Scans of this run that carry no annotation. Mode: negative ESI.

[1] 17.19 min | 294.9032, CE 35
m/z | Rel. Int.
53.3075 | 11
58.7915 | 12
59.0135 | 100
67.1836 | 11
68.2479 | 13
68.8743 | 12
69.8086 | 11
73.9358 | 12
75.7787 | 13
85.5417 | 12
96.4571 | 11
105.7637 | 14
115.4532 | 13
117.6507 | 11
118.4651 | 11
198.9400 | 13
220.3408 | 12
254.6342 | 12

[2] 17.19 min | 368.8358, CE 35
m/z | Rel. Int.
59.0135 | 91
74.0362 | 82
129.8771 | 83
192.8332 | 87
239.1445 | 94
346.0468 | 100

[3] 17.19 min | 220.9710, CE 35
m/z | Rel. Int.
59.0134 | 100
187.8504 | 38
198.0410 | 35
204.0588 | 33

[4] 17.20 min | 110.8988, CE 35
m/z | Rel. Int.
60.5152 | 89
60.9663 | 100
75.4678 | 83

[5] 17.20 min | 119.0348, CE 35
m/z | Rel. Int.
59.0135 | 100

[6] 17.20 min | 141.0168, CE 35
m/z | Rel. Int.
59.0135 | 100

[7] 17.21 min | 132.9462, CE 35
m/z | Rel. Int.
59.0135 | 100
77.0037 | 12
85.0959 | 12
87.9176 | 13
90.1233 | 10

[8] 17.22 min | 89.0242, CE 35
m/z | Rel. Int.
50.7319 | 65
55.4384 | 63
56.1688 | 55
59.0134 | 100
75.0796 | 60
75.6753 | 62
79.7171 | 61
79.7945 | 67
89.0239 | 86

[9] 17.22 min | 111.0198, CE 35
m/z | Rel. Int.
54.8594 | 34
57.9403 | 38
75.7534 | 35
88.6408 | 31
90.7320 | 31
106.7955 | 35
111.0192 | 100

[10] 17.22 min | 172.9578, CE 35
m/z | Rel. Int.
51.4264 | 38
52.4642 | 44
53.4450 | 47
54.7182 | 42
62.4522 | 43
65.5767 | 41
68.5629 | 42
69.8366 | 40
73.2703 | 51
74.4282 | 44
83.0470 | 39
121.4892 | 38
130.1812 | 40
154.9467 | 100

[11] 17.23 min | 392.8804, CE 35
m/z | Rel. Int.
59.0135 | 100
128.0297 | 19
129.1111 | 19
156.9903 | 32
198.9085 | 20
207.0042 | 19
256.2619 | 18
337.1297 | 21
390.8027 | 18

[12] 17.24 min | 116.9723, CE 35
m/z | Rel. Int.
55.0588 | 28
59.0134 | 100
75.0082 | 39
115.0714 | 28

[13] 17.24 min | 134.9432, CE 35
m/z | Rel. Int.
53.8321 | 44
59.0134 | 100
68.4539 | 52
72.5323 | 44
77.3074 | 42
99.2084 | 46

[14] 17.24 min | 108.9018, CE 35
m/z | Rel. Int.
51.4066 | 80
52.5760 | 88
53.3561 | 100
57.9093 | 85
70.9600 | 86
72.8550 | 89
84.0995 | 86
95.1587 | 80

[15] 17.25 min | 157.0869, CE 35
m/z | Rel. Int.
59.0135 | 100

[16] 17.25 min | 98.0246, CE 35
m/z | Rel. Int.
51.2459 | 85
53.3245 | 100
98.0243 | 94

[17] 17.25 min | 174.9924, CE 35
m/z | Rel. Int.
59.0135 | 100
86.1166 | 17
90.8891 | 17
132.9817 | 21

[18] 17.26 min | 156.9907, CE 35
m/z | Rel. Int.
59.0135 | 100

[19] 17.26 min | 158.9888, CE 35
m/z | Rel. Int.
59.0135 | 100
60.0167 | 2
61.0175 | 4

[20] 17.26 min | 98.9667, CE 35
m/z | Rel. Int.
59.0134 | 45
60.9926 | 100
61.8886 | 33
80.9080 | 40

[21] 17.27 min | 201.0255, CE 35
m/z | Rel. Int.
59.0135 | 100
60.0921 | 11
65.8930 | 10
73.9539 | 10
75.9476 | 12
151.8553 | 14
157.1933 | 13
166.8180 | 11
168.9922 | 11

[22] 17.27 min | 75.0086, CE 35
m/z | Rel. Int.
57.6131 | 29
71.6486 | 29
72.4620 | 27
75.0082 | 100

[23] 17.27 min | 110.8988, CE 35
m/z | Rel. Int.
50.2128 | 68
52.0840 | 79
53.3284 | 85
53.7122 | 81
55.6292 | 69
56.8190 | 70
57.3286 | 100
57.9131 | 81
72.3605 | 89
91.6197 | 76

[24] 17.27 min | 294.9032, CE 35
m/z | Rel. Int.
59.0135 | 100
103.9579 | 10
254.0041 | 10
288.7193 | 11

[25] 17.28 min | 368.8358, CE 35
m/z | Rel. Int.
51.2718 | 24
51.4500 | 24
53.3523 | 23
55.5726 | 26
69.4356 | 24
93.2229 | 24
93.8965 | 22
173.5549 | 100
224.1658 | 31
364.3842 | 23

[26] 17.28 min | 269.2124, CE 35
m/z | Rel. Int.
52.0813 | 42
70.9674 | 38
152.9450 | 44
185.0588 | 39
211.2416 | 52
269.2122 | 100

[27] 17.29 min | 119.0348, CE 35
m/z | Rel. Int.
59.0135 | 100

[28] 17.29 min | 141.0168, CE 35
m/z | Rel. Int.
59.0135 | 100

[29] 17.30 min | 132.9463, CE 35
m/z | Rel. Int.
59.0135 | 100
72.9061 | 19
74.6091 | 17
76.6225 | 17

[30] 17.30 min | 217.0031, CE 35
m/z | Rel. Int.
59.0135 | 100
71.9207 | 6
174.9920 | 25
217.0031 | 7

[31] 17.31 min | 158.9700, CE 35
m/z | Rel. Int.
59.0135 | 100
60.0168 | 4
61.0176 | 5
149.9879 | 3

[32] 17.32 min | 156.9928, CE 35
m/z | Rel. Int.
59.0135 | 100

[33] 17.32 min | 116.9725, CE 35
m/z | Rel. Int.
55.6707 | 36
57.4170 | 34
59.0133 | 100
60.1016 | 38
60.7420 | 34
72.0448 | 32
73.0290 | 55
95.1512 | 43

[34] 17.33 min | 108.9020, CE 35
m/z | Rel. Int.
53.1327 | 63
58.9728 | 85
63.0515 | 100
66.1423 | 70
66.1446 | 67
69.0532 | 91

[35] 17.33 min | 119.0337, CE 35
m/z | Rel. Int.
59.0135 | 100

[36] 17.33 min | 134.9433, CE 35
m/z | Rel. Int.
57.9152 | 97
58.9865 | 68
59.0134 | 100
107.0395 | 71
111.1457 | 67

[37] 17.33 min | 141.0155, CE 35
m/z | Rel. Int.
59.0135 | 100

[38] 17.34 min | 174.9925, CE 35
m/z | Rel. Int.
50.4721 | 18
59.0135 | 100
60.5400 | 15
88.4386 | 15
132.9805 | 16
160.6543 | 15

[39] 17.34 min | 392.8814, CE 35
m/z | Rel. Int.
59.0133 | 100
68.9444 | 25
73.9969 | 25
149.9856 | 25
150.0162 | 25
156.9901 | 37
185.1512 | 32
202.1383 | 25
218.1975 | 26
232.2421 | 30
249.2171 | 24

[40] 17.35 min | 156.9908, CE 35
m/z | Rel. Int.
59.0135 | 100

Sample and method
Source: Vibrio cholerae
Acquired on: Thermo Fusion Orbitrap
Strain: N16961 background
Method: hilic neg
Material: bacterial cells
This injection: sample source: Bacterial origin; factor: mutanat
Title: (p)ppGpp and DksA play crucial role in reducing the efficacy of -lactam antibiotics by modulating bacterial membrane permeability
